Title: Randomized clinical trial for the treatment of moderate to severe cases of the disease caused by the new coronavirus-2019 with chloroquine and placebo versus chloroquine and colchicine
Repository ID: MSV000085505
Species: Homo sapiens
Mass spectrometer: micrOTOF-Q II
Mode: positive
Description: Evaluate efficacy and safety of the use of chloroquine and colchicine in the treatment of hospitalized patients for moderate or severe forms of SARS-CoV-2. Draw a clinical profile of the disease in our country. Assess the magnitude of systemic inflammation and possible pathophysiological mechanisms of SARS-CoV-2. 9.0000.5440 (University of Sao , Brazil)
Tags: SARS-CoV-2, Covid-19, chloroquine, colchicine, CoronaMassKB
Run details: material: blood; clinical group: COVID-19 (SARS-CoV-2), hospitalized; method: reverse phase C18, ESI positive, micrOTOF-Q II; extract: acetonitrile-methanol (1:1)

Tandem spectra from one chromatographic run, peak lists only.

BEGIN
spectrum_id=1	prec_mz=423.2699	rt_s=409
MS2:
416.240[11]
415.244[20]
400.752[12]
394.067[14]
371.240[26]
361.010[14]
353.212[38]
352.704[11]
327.192[45]
320.070[11]
311.192[13]
309.189[29]
302.056[13]
295.057[12]
290.165[13]
284.166[21]
283.185[20]
278.050[11]
276.232[12]
271.213[13]
265.157[16]
263.140[13]
177.103[10]
142.079[14]
134.113[15]
133.087[100]
116.080[11]
107.043[13]
103.039[14]
95.041[12]
END

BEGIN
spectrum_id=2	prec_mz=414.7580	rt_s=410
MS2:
411.195[5]
388.074[7]
372.228[10]
371.220[34]
353.211[13]
351.046[5]
343.212[16]
342.129[11]
341.209[9]
341.106[6]
331.110[9]
327.196[11]
324.169[12]
309.182[29]
301.924[6]
301.122[8]
298.069[7]
283.173[6]
279.130[7]
273.049[5]
148.067[9]
147.088[10]
134.087[10]
133.083[78]
133.006[9]
131.062[7]
117.080[9]
116.044[9]
104.041[21]
103.894[10]
103.034[100]
95.045[8]
89.052[6]
END

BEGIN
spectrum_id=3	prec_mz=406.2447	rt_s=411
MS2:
390.213[15]
381.891[7]
361.955[15]
358.152[14]
346.797[4]
346.071[18]
345.160[13]
344.881[13]
344.671[6]
329.116[12]
327.149[15]
316.066[10]
299.056[19]
290.115[10]
281.902[13]
281.150[13]
280.085[9]
279.158[15]
278.221[5]
265.180[12]
260.109[16]
147.070[15]
133.083[38]
132.034[10]
131.068[20]
129.095[10]
113.052[28]
107.067[13]
105.046[15]
104.037[12]
103.037[100]
97.058[10]
END

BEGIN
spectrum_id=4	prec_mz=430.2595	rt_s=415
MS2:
413.250[12]
394.831[12]
391.161[13]
385.248[10]
381.353[9]
378.154[16]
370.653[8]
362.125[14]
357.141[11]
350.940[5]
349.898[10]
336.092[13]
335.929[16]
327.199[14]
317.139[16]
313.117[15]
311.165[14]
301.107[13]
299.141[21]
289.911[5]
133.084[34]
104.039[14]
103.037[100]
END

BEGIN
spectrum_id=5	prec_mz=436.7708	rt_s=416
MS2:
420.152[20]
415.247[25]
404.829[8]
379.073[8]
365.212[11]
359.731[6]
358.165[13]
356.201[7]
352.887[13]
341.832[29]
337.891[22]
316.158[15]
306.696[13]
294.868[5]
284.181[15]
283.178[23]
283.057[18]
265.176[23]
177.105[20]
136.089[14]
133.082[100]
124.042[17]
121.097[22]
115.069[27]
100.094[6]
95.089[7]
END

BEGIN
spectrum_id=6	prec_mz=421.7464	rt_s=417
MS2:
397.260[15]
379.922[19]
345.654[7]
344.158[31]
326.820[22]
325.919[18]
325.205[5]
308.078[13]
302.051[12]
292.916[28]
290.091[21]
284.164[22]
283.118[17]
282.205[18]
277.996[18]
276.148[13]
147.085[25]
133.081[43]
131.089[34]
114.059[15]
113.042[11]
105.054[30]
104.036[22]
103.033[100]
END

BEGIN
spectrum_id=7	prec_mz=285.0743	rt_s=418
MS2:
285.076[100]
270.040[2]
269.070[1]
259.072[1]
258.794[1]
257.179[1]
257.068[4]
255.050[3]
230.794[1]
204.078[3]
167.809[3]
150.177[2]
124.004[3]
119.975[1]
118.047[3]
117.080[3]
116.972[1]
116.041[4]
113.086[2]
104.049[3]
91.045[4]
END

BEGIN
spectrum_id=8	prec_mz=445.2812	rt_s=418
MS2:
440.103[28]
430.246[26]
428.356[30]
423.944[25]
407.834[28]
407.163[23]
401.925[20]
398.247[25]
391.065[24]
353.213[28]
347.875[22]
333.143[21]
327.194[58]
326.837[23]
326.210[22]
314.096[26]
309.185[100]
305.167[24]
302.035[23]
291.836[24]
282.134[27]
266.161[29]
265.159[32]
261.128[26]
179.119[26]
177.120[28]
134.086[34]
133.079[82]
113.057[28]
103.037[29]
102.063[33]
89.052[33]
45.027[33]
END

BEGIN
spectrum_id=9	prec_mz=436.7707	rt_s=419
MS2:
415.279[17]
397.236[8]
390.881[13]
385.218[13]
368.150[13]
339.846[14]
336.702[9]
327.195[33]
324.192[17]
318.842[16]
309.189[13]
297.785[15]
295.166[11]
283.174[12]
279.151[13]
275.976[14]
268.136[14]
265.158[17]
144.973[16]
133.085[100]
131.065[14]
117.087[32]
104.038[28]
103.047[20]
89.053[25]
END

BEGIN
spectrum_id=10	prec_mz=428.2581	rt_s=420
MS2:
426.124[9]
424.412[6]
415.244[7]
415.103[18]
383.069[18]
354.223[21]
327.155[23]
316.942[16]
309.277[25]
307.177[22]
293.165[16]
290.882[17]
284.167[31]
279.184[23]
267.838[5]
257.121[15]
254.087[17]
253.105[29]
252.098[28]
197.209[15]
177.126[19]
176.834[6]
176.162[6]
133.086[66]
132.991[19]
132.062[24]
103.137[12]
103.035[100]
END

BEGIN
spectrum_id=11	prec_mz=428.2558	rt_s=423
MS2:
425.957[8]
412.846[14]
399.348[14]
395.205[13]
388.078[13]
382.012[14]
369.223[19]
354.191[8]
349.133[20]
344.054[10]
337.049[14]
334.920[13]
331.178[26]
306.372[8]
276.281[8]
254.108[19]
253.101[57]
252.104[100]
148.009[18]
133.077[8]
131.068[25]
109.094[23]
104.099[9]
103.044[50]
101.018[10]
END

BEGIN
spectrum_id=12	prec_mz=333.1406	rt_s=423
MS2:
317.128[14]
315.129[100]
314.960[6]
314.151[6]
299.209[14]
292.123[9]
291.126[24]
289.118[4]
288.136[11]
287.140[27]
285.083[13]
281.002[16]
273.113[11]
191.087[11]
144.069[14]
136.066[7]
129.063[10]
122.055[13]
115.063[21]
114.028[17]
110.054[6]
107.076[12]
105.063[15]
END

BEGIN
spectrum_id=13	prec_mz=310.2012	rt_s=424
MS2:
310.205[100]
307.205[7]
304.826[9]
294.152[9]
281.755[5]
223.005[3]
147.078[11]
133.002[11]
130.065[14]
121.092[12]
105.066[17]
104.044[13]
85.027[19]
84.981[7]
END

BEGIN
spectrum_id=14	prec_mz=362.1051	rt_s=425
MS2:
362.102[100]
360.088[93]
346.010[7]
317.070[6]
302.013[9]
298.149[14]
287.067[14]
276.045[5]
275.055[23]
274.060[13]
273.057[25]
258.038[5]
121.082[4]
120.072[5]
END

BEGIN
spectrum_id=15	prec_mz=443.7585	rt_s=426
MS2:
428.268[29]
428.146[30]
426.079[17]
421.912[16]
406.044[34]
398.098[34]
396.064[29]
377.202[27]
365.188[23]
362.099[26]
353.220[30]
347.007[27]
331.191[34]
328.213[30]
319.992[29]
317.238[29]
310.695[11]
295.238[33]
288.132[10]
287.753[14]
284.930[32]
282.120[16]
273.113[27]
267.159[29]
266.983[10]
236.293[29]
221.741[14]
203.042[23]
135.056[26]
133.084[99]
131.069[33]
103.036[100]
END

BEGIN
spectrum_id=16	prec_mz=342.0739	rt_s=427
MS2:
342.077[100]
340.044[6]
327.177[6]
326.360[3]
326.057[19]
325.733[5]
325.069[18]
324.071[37]
323.070[8]
322.086[5]
317.109[8]
311.051[5]
308.120[10]
306.061[8]
302.008[8]
300.045[7]
299.766[4]
297.039[17]
296.326[3]
296.086[4]
291.144[6]
289.091[3]
288.201[6]
283.948[5]
271.053[5]
270.051[4]
262.084[6]
261.072[5]
260.054[7]
257.020[7]
168.067[7]
166.933[7]
141.054[5]
113.104[8]
105.034[10]
91.959[7]
END

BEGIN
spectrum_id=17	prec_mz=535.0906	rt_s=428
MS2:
535.085[100]
517.262[4]
517.068[8]
451.904[3]
424.284[3]
415.165[3]
373.067[3]
361.050[12]
359.055[52]
358.145[4]
358.059[5]
357.157[6]
356.148[21]
355.087[4]
343.065[3]
341.141[4]
338.114[3]
327.049[4]
317.065[7]
315.049[7]
313.158[3]
313.049[12]
301.103[3]
300.028[3]
299.052[7]
298.089[4]
297.048[20]
278.078[4]
277.980[3]
274.039[7]
273.041[4]
270.025[4]
263.073[3]
256.039[5]
123.023[11]
113.013[4]
END

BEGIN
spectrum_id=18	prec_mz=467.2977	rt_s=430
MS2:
465.214[36]
464.798[33]
450.162[19]
446.903[35]
441.256[73]
407.110[26]
391.920[24]
368.979[34]
360.950[28]
351.101[22]
349.803[24]
341.181[28]
341.040[30]
338.202[28]
332.871[27]
327.189[61]
309.188[39]
309.089[33]
306.124[21]
303.853[34]
293.082[27]
273.029[24]
265.959[21]
265.167[30]
263.117[27]
133.080[100]
131.061[35]
117.084[37]
END

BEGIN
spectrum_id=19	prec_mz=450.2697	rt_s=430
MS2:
442.475[12]
407.459[14]
398.975[50]
388.359[18]
372.764[18]
365.945[24]
352.851[9]
347.013[40]
346.418[44]
337.010[40]
334.191[28]
326.087[36]
311.102[49]
309.148[15]
308.177[35]
301.992[31]
294.255[16]
293.992[38]
293.020[43]
283.006[40]
268.817[10]
264.001[24]
253.119[26]
196.931[10]
177.180[29]
174.131[16]
134.081[43]
133.082[49]
131.066[44]
113.057[33]
110.078[26]
104.044[31]
103.114[15]
103.033[100]
97.055[41]
END

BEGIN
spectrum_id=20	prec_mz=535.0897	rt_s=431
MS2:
535.086[100]
517.263[2]
491.084[2]
447.001[2]
392.935[2]
367.212[2]
361.058[14]
360.057[10]
359.054[26]
358.156[2]
358.059[3]
357.144[14]
356.141[21]
345.109[2]
343.214[2]
341.044[2]
326.137[2]
326.041[5]
323.991[2]
321.127[2]
317.061[2]
315.044[6]
314.050[4]
313.050[12]
312.062[2]
299.063[8]
298.059[11]
297.055[21]
274.127[3]
274.030[5]
256.051[2]
225.836[2]
123.030[4]
109.057[2]
106.050[2]
103.033[4]
END

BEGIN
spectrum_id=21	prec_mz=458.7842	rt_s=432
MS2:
457.179[13]
443.324[18]
443.197[12]
411.311[11]
405.911[10]
397.242[10]
395.106[14]
383.246[10]
377.212[12]
367.189[11]
365.917[7]
357.329[17]
353.222[9]
346.994[12]
346.009[49]
323.159[16]
322.861[12]
319.190[13]
319.012[7]
317.044[9]
302.027[15]
299.948[12]
292.972[11]
284.178[7]
283.182[19]
282.025[11]
265.178[11]
264.111[7]
133.079[41]
129.110[8]
114.045[14]
105.042[10]
103.033[100]
97.056[15]
END

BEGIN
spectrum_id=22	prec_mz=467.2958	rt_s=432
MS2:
459.295[22]
434.905[13]
434.014[14]
432.057[17]
424.957[22]
415.260[42]
410.932[15]
409.288[17]
408.064[18]
397.239[18]
375.240[14]
371.246[20]
370.221[18]
345.982[26]
327.188[20]
311.108[25]
309.185[23]
309.079[17]
306.827[15]
306.012[25]
300.990[24]
293.099[17]
282.182[26]
280.096[20]
278.103[28]
267.021[23]
261.945[20]
251.868[28]
177.125[32]
133.084[100]
113.056[14]
108.080[18]
107.084[34]
103.035[29]
END

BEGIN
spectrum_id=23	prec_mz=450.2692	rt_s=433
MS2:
447.063[37]
416.174[31]
403.038[20]
390.931[31]
379.839[8]
378.868[22]
370.200[27]
364.005[22]
345.725[12]
337.880[33]
331.238[5]
325.013[22]
319.139[6]
312.119[24]
286.850[4]
282.894[20]
277.023[46]
275.802[28]
190.009[29]
115.956[18]
105.059[38]
103.036[100]
END

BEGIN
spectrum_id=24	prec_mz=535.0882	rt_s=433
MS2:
535.088[100]
518.086[5]
485.854[4]
450.948[4]
435.916[4]
405.998[4]
396.921[5]
373.032[6]
361.058[27]
360.175[4]
360.047[11]
359.059[78]
358.073[14]
357.146[21]
356.144[39]
341.047[7]
316.961[4]
315.072[11]
314.061[10]
313.055[17]
308.048[4]
303.168[4]
299.052[16]
298.066[8]
297.055[40]
295.031[4]
291.044[4]
287.053[5]
270.040[4]
217.029[5]
175.065[4]
151.981[4]
130.055[4]
124.026[4]
123.018[31]
109.043[12]
END

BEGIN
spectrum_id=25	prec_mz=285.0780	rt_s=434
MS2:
259.075[33]
258.069[57]
257.963[17]
257.209[30]
257.072[56]
256.069[11]
236.790[59]
193.094[70]
182.042[70]
180.081[76]
156.039[59]
140.961[35]
130.032[59]
127.013[62]
119.063[63]
118.064[91]
116.044[14]
114.032[59]
104.043[57]
102.032[57]
98.986[78]
91.050[100]
76.876[10]
72.049[49]
END

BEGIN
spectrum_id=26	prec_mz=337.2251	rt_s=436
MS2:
337.224[100]
322.192[3]
313.854[4]
285.105[3]
282.075[3]
281.186[5]
105.063[69]
103.052[4]
94.058[4]
END

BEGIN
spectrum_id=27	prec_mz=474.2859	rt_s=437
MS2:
459.279[46]
446.473[8]
440.713[14]
435.861[53]
429.230[31]
424.137[34]
397.832[27]
395.073[6]
381.300[8]
374.987[25]
360.010[14]
357.276[8]
354.108[32]
339.219[31]
337.818[11]
334.836[15]
325.177[13]
314.259[12]
308.801[30]
308.020[7]
307.747[13]
305.206[56]
305.106[25]
287.960[29]
279.981[44]
258.733[21]
133.172[16]
133.074[39]
112.095[40]
104.093[22]
104.052[15]
103.032[100]
END

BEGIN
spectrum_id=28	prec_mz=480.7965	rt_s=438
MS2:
456.989[9]
444.311[19]
441.182[39]
434.944[15]
431.978[24]
412.972[27]
405.054[21]
403.713[13]
397.301[23]
372.974[22]
346.876[23]
338.419[9]
336.273[37]
322.842[23]
319.215[23]
309.184[26]
307.046[56]
306.051[23]
305.051[100]
304.260[20]
292.124[32]
290.297[11]
290.126[26]
287.115[16]
285.168[26]
283.982[26]
283.170[40]
274.092[19]
268.189[23]
156.026[23]
137.868[11]
133.077[98]
117.089[52]
113.027[9]
99.087[29]
98.080[34]
END

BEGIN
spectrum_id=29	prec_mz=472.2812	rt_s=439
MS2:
454.206[30]
430.897[20]
426.989[30]
422.192[31]
411.173[25]
408.025[20]
406.812[24]
398.244[22]
392.023[28]
380.177[37]
378.992[20]
378.016[25]
363.212[13]
346.839[27]
345.199[13]
343.008[20]
342.860[30]
342.004[15]
340.945[15]
337.129[28]
336.168[31]
326.016[28]
300.069[13]
288.701[13]
279.151[43]
278.054[22]
277.934[14]
269.851[25]
262.071[19]
259.070[34]
138.058[27]
133.078[30]
131.068[51]
113.050[44]
103.033[100]
90.975[12]
END

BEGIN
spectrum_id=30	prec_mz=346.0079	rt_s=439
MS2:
344.087[28]
343.416[17]
327.202[49]
326.045[38]
321.977[32]
317.031[24]
314.139[25]
312.058[25]
308.002[16]
303.030[41]
302.876[8]
302.025[100]
301.789[11]
300.324[16]
300.053[27]
296.833[11]
292.063[38]
285.035[25]
284.047[21]
280.973[19]
258.025[43]
257.047[29]
137.070[33]
115.991[73]
112.101[65]
107.049[32]
99.086[27]
93.046[26]
END

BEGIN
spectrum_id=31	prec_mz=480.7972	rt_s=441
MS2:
479.253[11]
465.144[7]
455.115[6]
446.788[10]
421.059[5]
417.836[5]
401.941[5]
397.284[7]
391.956[5]
377.047[10]
359.005[6]
355.950[8]
353.908[6]
353.215[7]
345.997[13]
327.190[12]
317.944[5]
310.240[7]
309.183[14]
307.031[15]
306.065[20]
305.045[100]
287.048[6]
283.975[6]
283.166[8]
279.916[11]
267.159[9]
264.984[6]
263.156[5]
262.849[8]
261.036[6]
259.037[12]
252.060[9]
133.085[37]
103.035[15]
89.060[8]
END

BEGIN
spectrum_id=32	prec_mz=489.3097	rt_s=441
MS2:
459.275[19]
442.855[17]
441.268[36]
427.854[12]
418.072[20]
415.052[15]
405.063[9]
397.289[10]
396.023[23]
393.116[20]
391.241[19]
376.913[10]
376.783[14]
374.091[17]
370.862[12]
370.063[21]
353.224[22]
338.100[20]
327.183[17]
318.174[25]
317.106[14]
316.875[22]
309.181[40]
302.012[16]
296.806[16]
292.883[24]
288.064[10]
282.125[17]
266.159[10]
163.098[13]
160.132[11]
134.079[25]
133.083[100]
98.975[13]
89.047[29]
END

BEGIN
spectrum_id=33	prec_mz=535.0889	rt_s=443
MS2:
535.093[80]
504.192[8]
471.210[7]
460.942[7]
422.983[7]
420.902[7]
420.059[6]
385.342[9]
379.982[8]
378.947[7]
375.013[7]
367.983[7]
367.009[7]
361.070[36]
360.055[8]
359.187[7]
359.059[100]
358.873[7]
357.183[9]
341.037[8]
340.106[7]
327.057[7]
315.060[8]
314.065[13]
313.051[78]
302.020[7]
300.059[7]
299.049[7]
298.067[11]
297.057[21]
286.039[6]
278.078[8]
127.052[8]
126.013[6]
123.020[29]
110.044[7]
END

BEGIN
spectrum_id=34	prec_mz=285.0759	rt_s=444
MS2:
285.076[100]
259.080[4]
255.045[2]
241.025[4]
222.117[3]
154.046[4]
143.055[5]
128.988[4]
119.104[2]
118.053[3]
117.051[13]
109.112[1]
99.124[2]
94.901[3]
93.046[2]
47.031[2]
END

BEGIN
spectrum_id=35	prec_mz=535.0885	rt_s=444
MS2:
535.087[100]
533.304[5]
532.181[4]
501.208[4]
487.085[6]
483.110[5]
474.880[4]
459.922[5]
426.113[4]
418.936[6]
412.141[4]
401.929[4]
379.064[4]
377.936[5]
373.077[4]
365.910[5]
365.260[4]
363.071[4]
361.060[9]
360.058[15]
359.057[73]
356.128[5]
346.870[5]
343.044[7]
341.042[5]
326.036[4]
315.042[13]
314.080[5]
313.053[56]
299.131[5]
298.187[4]
293.047[9]
288.052[4]
284.036[4]
110.042[6]
109.038[14]
END

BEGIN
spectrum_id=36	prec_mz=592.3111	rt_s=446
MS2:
592.308[43]
590.686[19]
575.292[83]
527.502[12]
510.885[16]
499.002[12]
497.711[14]
488.883[15]
485.939[19]
480.984[12]
464.074[15]
462.943[19]
441.954[19]
438.010[13]
431.782[18]
429.884[22]
429.164[19]
418.222[20]
418.047[20]
417.203[12]
415.909[19]
415.242[24]
403.964[19]
396.241[16]
390.104[24]
367.196[18]
363.017[21]
358.884[15]
346.006[22]
340.196[18]
323.164[38]
298.203[15]
277.105[24]
271.885[19]
104.036[22]
103.033[100]
END

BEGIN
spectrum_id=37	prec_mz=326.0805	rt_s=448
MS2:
326.081[100]
312.117[4]
309.056[6]
308.152[7]
292.139[7]
291.115[18]
290.090[6]
289.744[2]
285.347[8]
285.050[7]
280.109[5]
279.068[4]
258.037[6]
195.963[3]
138.031[5]
129.033[7]
103.046[8]
102.038[9]
END

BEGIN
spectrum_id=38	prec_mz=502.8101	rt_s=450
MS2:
475.807[24]
441.238[32]
436.964[35]
409.776[33]
398.251[41]
382.927[30]
371.380[35]
367.189[37]
353.180[22]
349.981[33]
344.124[34]
341.941[41]
336.027[32]
328.068[44]
326.191[34]
326.075[100]
323.174[41]
309.181[36]
301.040[29]
297.156[41]
296.778[36]
291.096[47]
287.058[31]
285.056[28]
283.180[36]
279.165[66]
267.137[31]
266.112[25]
147.061[35]
133.080[97]
131.082[23]
129.099[44]
117.085[35]
106.065[79]
103.035[65]
102.081[27]
END

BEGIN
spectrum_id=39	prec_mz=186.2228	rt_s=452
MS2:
183.932[25]
170.069[10]
130.154[100]
107.979[37]
END

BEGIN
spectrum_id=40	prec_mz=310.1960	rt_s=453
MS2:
310.195[100]
307.944[6]
277.185[4]
277.096[5]
256.195[4]
132.964[5]
121.099[15]
117.071[4]
115.050[7]
107.073[4]
105.063[6]
103.049[6]
93.068[6]
93.014[1]
91.050[3]
END
